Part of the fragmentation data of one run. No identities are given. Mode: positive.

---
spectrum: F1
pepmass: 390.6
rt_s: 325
ions:
  56.8: 3
  84.6: 32
  86.6: 100
  87.6: 4
  102.4: 17
  130.2: 9
  148.1: 14
  214.9: 49
  215.9: 6
  222.8: 2
  240.8: 12
  242.9: 14
  243.9: 3
  258.8: 31
  276.9: 4

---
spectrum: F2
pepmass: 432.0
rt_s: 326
ions:
  55.8: 2
  70.7: 100
  71.7: 3
  72.7: 18
  84.6: 2
  86.6: 8
  98.5: 3
  126.3: 3
  130.2: 2
  148.1: 3
  157.1: 4
  169.1: 16
  185.0: 12
  196.9: 14
  200.9: 2
  202.9: 3
  216.9: 4
  234.8: 12
  283.9: 2
  314.0: 2
  332.1: 23
  333.1: 5
  432.0: 5

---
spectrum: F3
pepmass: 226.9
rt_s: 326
ions:
  56.8: 8
  70.7: 100
  71.7: 5
  84.6: 56
  86.6: 4
  98.5: 2
  116.3: 15
  125.3: 3
  181.0: 32
  182.0: 3
  208.9: 20
  209.9: 3

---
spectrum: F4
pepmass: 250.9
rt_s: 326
ions:
  56.8: 4
  66.7: 4
  70.7: 4
  70.7: 8
  72.7: 3
  81.6: 18
  82.6: 28
  83.6: 22
  84.6: 17
  85.6: 3
  86.6: 14
  93.5: 14
  94.5: 3
  95.5: 8
  110.4: 100
  129.3: 5
  137.2: 13
  138.2: 3
  152.1: 2
  166.0: 18
  178.0: 19
  222.9: 13
  233.9: 6
  233.9: 2
  250.9: 40

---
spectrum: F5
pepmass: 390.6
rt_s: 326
ions:
  84.6: 16
  86.6: 100
  102.4: 18
  130.2: 6
  148.1: 14
  214.9: 69
  215.9: 7
  240.8: 8
  242.9: 23
  243.9: 3
  258.8: 30
  259.8: 2
  276.9: 6

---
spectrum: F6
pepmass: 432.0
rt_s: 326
ions:
  55.8: 4
  70.7: 100
  71.7: 4
  72.7: 25
  84.6: 5
  86.6: 11
  87.6: 2
  98.5: 4
  101.5: 3
  126.3: 3
  130.2: 3
  148.1: 6
  157.1: 6
  169.1: 19
  170.1: 3
  185.0: 18
  196.9: 11
  197.9: 3
  202.9: 4
  216.9: 4
  234.8: 12
  283.9: 2
  314.0: 2
  332.1: 31
  333.1: 3
  413.8: 2
  432.0: 4

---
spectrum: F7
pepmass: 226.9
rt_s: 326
ions:
  56.8: 3
  70.7: 100
  71.7: 3
  84.6: 39
  86.6: 4
  116.3: 7
  125.3: 7
  181.0: 32
  182.0: 3
  208.9: 17

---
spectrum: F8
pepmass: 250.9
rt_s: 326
ions:
  56.8: 8
  70.7: 10
  81.6: 19
  82.6: 32
  83.6: 22
  84.6: 4
  84.6: 16
  85.6: 3
  85.6: 4
  86.6: 25
  93.5: 16
  95.5: 10
  110.4: 100
  111.4: 7
  123.3: 3
  127.3: 3
  137.2: 17
  138.2: 5
  139.2: 3
  157.1: 3
  166.0: 24
  166.0: 2
  178.0: 27
  179.0: 3
  190.9: 3
  205.9: 2
  222.9: 15
  223.9: 4
  233.9: 14
  250.9: 49

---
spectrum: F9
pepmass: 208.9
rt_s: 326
ions:
  56.8: 8
  57.8: 7
  70.7: 100
  71.7: 6
  84.6: 53
  84.6: 13
  85.6: 10
  85.6: 6
  86.6: 6
  97.5: 5
  107.4: 5
  120.3: 6
  125.3: 10
  127.3: 6
  129.3: 10
  130.3: 5
  141.1: 4
  146.1: 3
  147.2: 8
  148.2: 5
  164.0: 4
  166.9: 3
  181.0: 20
  182.0: 6
  191.0: 3
  208.9: 6
  208.9: 22
  208.9: 3

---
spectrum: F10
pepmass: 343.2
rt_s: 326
ions:
  55.8: 4
  56.8: 3
  69.7: 2
  70.7: 100
  71.7: 3
  72.7: 10
  84.6: 15
  84.6: 7
  86.6: 24
  102.4: 4
  110.4: 2
  116.3: 2
  118.3: 10
  127.3: 5
  129.3: 4
  133.2: 9
  155.1: 6
  169.1: 3
  181.0: 20
  183.0: 2
  183.0: 3
  208.9: 16
  212.9: 5
  214.9: 11
  229.9: 41
  230.9: 6

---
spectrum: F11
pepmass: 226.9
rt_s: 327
ions:
  56.8: 3
  70.7: 100
  71.7: 2
  84.6: 38
  85.6: 2
  86.6: 3
  116.3: 12
  125.3: 3
  181.0: 47
  182.0: 5
  208.9: 32
  209.9: 4

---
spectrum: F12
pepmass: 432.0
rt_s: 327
ions:
  55.8: 4
  60.8: 3
  70.7: 100
  71.7: 5
  72.7: 21
  84.6: 3
  86.6: 9
  98.5: 3
  102.4: 3
  126.3: 4
  130.2: 3
  148.1: 7
  157.1: 6
  169.1: 17
  170.1: 3
  185.0: 18
  196.9: 18
  197.9: 2
  216.9: 4
  234.8: 21
  235.8: 3
  283.9: 3
  314.0: 3
  332.1: 33
  333.1: 7
  432.0: 4

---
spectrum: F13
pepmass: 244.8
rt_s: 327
ions:
  56.8: 6
  70.7: 4
  70.7: 25
  72.7: 6
  74.7: 3
  84.6: 5
  84.6: 15
  86.6: 13
  98.5: 3
  120.3: 2
  125.3: 15
  129.3: 5
  132.3: 5
  153.1: 4
  181.0: 100
  182.0: 6

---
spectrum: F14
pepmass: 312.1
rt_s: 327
ions:
  55.8: 2
  70.7: 100
  71.7: 5
  72.7: 18
  84.6: 10
  86.6: 2
  116.3: 19
  119.3: 2
  123.3: 2
  130.2: 3
  136.2: 5
  152.1: 2
  169.1: 9
  182.0: 2
  196.9: 3
  212.9: 47
  213.9: 4

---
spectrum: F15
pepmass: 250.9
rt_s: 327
ions:
  55.8: 3
  70.7: 4
  72.7: 2
  81.6: 7
  82.6: 20
  83.6: 13
  84.6: 8
  86.6: 21
  93.5: 8
  95.5: 5
  110.4: 100
  111.4: 5
  123.3: 3
  129.3: 6
  137.2: 23
  138.2: 6
  166.0: 31
  167.0: 2
  175.0: 3
  178.0: 39
  179.0: 4
  205.9: 4
  222.9: 25
  232.9: 3
  233.9: 11
  250.9: 92

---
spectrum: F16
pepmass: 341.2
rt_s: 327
ions:
  57.8: 4
  70.7: 100
  72.7: 8
  84.6: 4
  84.6: 25
  86.6: 24
  87.6: 5
  88.5: 6
  102.4: 10
  110.4: 12
  115.4: 4
  116.3: 4
  126.3: 4
  127.3: 5
  133.2: 9
  136.2: 5
  138.1: 4
  147.2: 6
  148.2: 3
  155.1: 7
  156.1: 6
  167.1: 3
  173.0: 3
  181.0: 4
  187.0: 4
  191.9: 4
  212.9: 6
  225.9: 7
  226.8: 4
  226.9: 4
  229.9: 40
  243.9: 21
  265.9: 4
  278.8: 4
  328.1: 4
  341.2: 4

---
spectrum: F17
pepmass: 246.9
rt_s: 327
ions:
  70.7: 16
  70.7: 44
  71.7: 7
  74.7: 64
  74.7: 4
  78.6: 4
  84.6: 11
  86.6: 100
  87.6: 8
  88.5: 5
  104.4: 8
  110.4: 6
  112.4: 4
  116.3: 11
  132.3: 30
  134.1: 3
  143.2: 5
  155.1: 9
  156.1: 3
  156.1: 3
  175.0: 3
  176.9: 3
  181.0: 8
  182.0: 19
  183.0: 5
  185.0: 7
  189.0: 3
  199.9: 4
  200.9: 10
  203.9: 5
  208.9: 3
  234.9: 3
  235.8: 3
  243.9: 3
  244.9: 3
  246.8: 6

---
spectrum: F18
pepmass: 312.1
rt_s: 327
ions:
  55.8: 7
  70.7: 100
  71.7: 8
  72.7: 31
  83.6: 4
  84.6: 8
  84.6: 8
  86.6: 4
  91.5: 5
  98.5: 6
  109.4: 3
  110.4: 7
  111.4: 3
  116.3: 9
  126.3: 3
  135.2: 3
  136.2: 9
  156.1: 2
  165.0: 3
  166.0: 3
  167.1: 2
  168.1: 2
  169.1: 10
  170.1: 3
  197.0: 6
  197.9: 2
  201.9: 3
  212.8: 2
  212.9: 69
  213.9: 5
  273.9: 3
  303.0: 2

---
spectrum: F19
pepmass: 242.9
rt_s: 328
ions:
  56.8: 28
  68.7: 14
  69.7: 21
  70.7: 100
  72.7: 13
  84.6: 29
  84.6: 85
  86.6: 13
  86.6: 29
  98.5: 15
  122.3: 16
  136.2: 16
  139.2: 14
  141.2: 9
  141.2: 13
  143.2: 17
  143.2: 13
  144.1: 11
  155.1: 9
  156.1: 6
  159.1: 11
  161.0: 12
  162.5: 13
  166.0: 6
  168.0: 8
  169.0: 8
  170.0: 9
  181.0: 53
  181.0: 9
  187.0: 7
  196.9: 21
  201.9: 15
  223.8: 11
  232.9: 9
  233.9: 7
  238.7: 6

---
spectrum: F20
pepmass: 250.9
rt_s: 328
ions:
  56.8: 5
  70.7: 4
  72.7: 3
  81.6: 7
  82.6: 14
  83.6: 13
  84.6: 2
  84.6: 9
  86.6: 25
  93.5: 7
  95.5: 6
  110.4: 100
  111.4: 4
  112.4: 2
  129.3: 6
  137.2: 12
  138.2: 9
  139.2: 2
  166.0: 25
  167.0: 2
  178.0: 36
  179.0: 4
  204.9: 4
  205.9: 3
  222.9: 19
  223.9: 3
  232.9: 7
  233.9: 9
  250.9: 78

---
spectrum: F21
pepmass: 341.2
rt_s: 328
ions:
  56.8: 7
  69.7: 5
  70.7: 100
  72.7: 5
  74.7: 6
  84.6: 11
  84.6: 12
  86.6: 26
  95.5: 5
  98.5: 4
  110.4: 10
  116.3: 4
  129.3: 8
  133.2: 8
  136.2: 4
  138.2: 3
  139.2: 3
  141.2: 5
  147.2: 6
  149.2: 4
  153.1: 4
  155.1: 5
  156.1: 5
  167.1: 4
  183.0: 4
  194.9: 4
  208.9: 3
  210.9: 4
  212.9: 3
  229.9: 44
  243.9: 27
  252.8: 4
  259.9: 5
  296.9: 4
  324.1: 4
  341.2: 5

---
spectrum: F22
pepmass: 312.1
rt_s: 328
ions:
  55.8: 4
  70.7: 100
  72.7: 28
  84.6: 4
  86.6: 7
  91.5: 3
  95.5: 3
  95.5: 3
  98.5: 5
  110.4: 11
  116.3: 13
  117.3: 4
  126.3: 3
  129.3: 3
  136.2: 5
  141.2: 3
  147.1: 3
  159.0: 2
  169.1: 19
  177.0: 3
  182.0: 3
  184.0: 2
  196.9: 9
  201.9: 3
  207.9: 3
  212.9: 69
  213.9: 3
  214.9: 3
  218.9: 2
  221.9: 2
  246.8: 3
  249.8: 2
  266.9: 2
  287.9: 2

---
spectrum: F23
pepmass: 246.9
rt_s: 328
ions:
  56.8: 6
  60.8: 8
  70.7: 19
  70.7: 38
  72.7: 9
  74.7: 31
  84.6: 8
  84.6: 10
  86.6: 100
  87.6: 5
  88.5: 9
  99.4: 7
  104.4: 6
  110.4: 6
  129.3: 8
  132.3: 10
  145.1: 3
  146.1: 3
  147.2: 3
  155.1: 5
  156.1: 3
  156.1: 3
  157.1: 3
  176.0: 3
  181.0: 6
  182.0: 15
  184.0: 3
  196.9: 3
  199.9: 3
  200.9: 4
  202.9: 3
  210.9: 3
  243.9: 4
  246.9: 3

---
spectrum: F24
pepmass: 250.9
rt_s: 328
ions:
  56.8: 2
  69.7: 2
  70.7: 12
  72.7: 3
  81.6: 8
  82.6: 16
  83.6: 14
  84.6: 7
  86.6: 20
  93.5: 7
  95.5: 3
  110.4: 2
  110.4: 100
  111.4: 3
  123.3: 4
  129.3: 3
  137.2: 18
  138.2: 8
  156.1: 2
  166.0: 22
  178.0: 20
  179.0: 5
  205.9: 4
  222.9: 23
  232.9: 3
  233.9: 7
  250.9: 77

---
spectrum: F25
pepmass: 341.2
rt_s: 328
ions:
  56.8: 8
  69.7: 14
  70.7: 4
  70.7: 100
  71.7: 3
  82.6: 4
  84.6: 10
  86.6: 13
  98.5: 10
  108.4: 4
  110.4: 11
  129.3: 9
  133.2: 20
  139.0: 4
  142.2: 4
  143.2: 4
  147.2: 8
  148.1: 4
  151.1: 4
  152.1: 7
  156.1: 6
  166.0: 4
  181.0: 5
  182.0: 4
  183.0: 4
  208.8: 5
  208.9: 4
  212.9: 4
  225.9: 9
  226.8: 6
  226.9: 4
  229.9: 53
  241.9: 4
  243.9: 45
  244.9: 4
  341.2: 16

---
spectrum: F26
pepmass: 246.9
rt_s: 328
ions:
  45.9: 4
  46.9: 8
  70.7: 12
  70.7: 24
  71.7: 5
  74.7: 54
  84.6: 9
  84.6: 21
  86.6: 100
  88.5: 10
  104.4: 11
  116.3: 7
  129.3: 8
  130.7: 4
  132.3: 33
  133.3: 4
  139.2: 5
  140.2: 3
  149.2: 3
  155.1: 3
  155.1: 9
  156.1: 3
  156.1: 3
  156.1: 2
  168.0: 2
  174.0: 2
  179.0: 3
  181.0: 2
  182.0: 11
  183.0: 6
  184.9: 4
  186.0: 3
  194.0: 3
  194.9: 2
  196.9: 2
  200.9: 12

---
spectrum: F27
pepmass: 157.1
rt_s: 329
ions:
  58.8: 11
  61.7: 24
  63.7: 21
  69.7: 17
  73.6: 43
  79.6: 17
  79.6: 38
  84.6: 11
  86.6: 11
  89.5: 36
  90.5: 11
  92.0: 9
  104.4: 11
  107.3: 51
  117.2: 100
  130.2: 37
  138.2: 7
  138.2: 14
  145.2: 10

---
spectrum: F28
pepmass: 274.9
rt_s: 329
ions:
  57.8: 6
  65.7: 9
  70.7: 100
  72.7: 13
  84.6: 26
  84.6: 58
  86.6: 30
  87.6: 5
  91.5: 62
  92.5: 5
  101.5: 7
  107.4: 7
  110.4: 7
  119.3: 39
  129.3: 31
  136.2: 44
  147.2: 2
  158.1: 3
  183.0: 3
  187.0: 5
  193.9: 3
  198.9: 2
  207.9: 3
  217.9: 2
  238.8: 3
  260.8: 3

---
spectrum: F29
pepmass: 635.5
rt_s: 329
ions:
  70.7: 86
  74.7: 6
  84.6: 8
  84.6: 19
  86.6: 6
  102.4: 6
  112.4: 3
  127.3: 4
  129.3: 37
  130.2: 6
  149.1: 5
  152.1: 10
  153.1: 4
  166.0: 16
  167.0: 4
  171.0: 5
  172.0: 5
  181.0: 5
  194.9: 5
  198.9: 22
  199.9: 4
  204.9: 6
  208.9: 5
  214.9: 40
  215.9: 4
  221.9: 7
  239.9: 7
  262.9: 43
  316.1: 95
  317.1: 6
  351.3: 7
  374.4: 4
  405.7: 4
  570.2: 4
  617.1: 4
  635.5: 100

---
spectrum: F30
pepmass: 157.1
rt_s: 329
ions:
  51.8: 7
  56.8: 11
  63.7: 6
  63.7: 7
  69.7: 8
  73.6: 100
  79.6: 41
  80.6: 9
  86.6: 8
  89.5: 9
  95.5: 7
  101.4: 12
  107.3: 17
  114.3: 14
  117.2: 93
  130.2: 9
  135.1: 12
  140.1: 6

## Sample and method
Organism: Pseudomonas aeruginosa
Acquired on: timsTOF Pro
Run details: material: bacterial cell pellet; extract: methanol; method: reversed-phase C18 LC-MS, ESI positive, timsTOF Pro; time: grown to OD600 about 2; strain: isolate MHH16050; medium: LB medium
Study: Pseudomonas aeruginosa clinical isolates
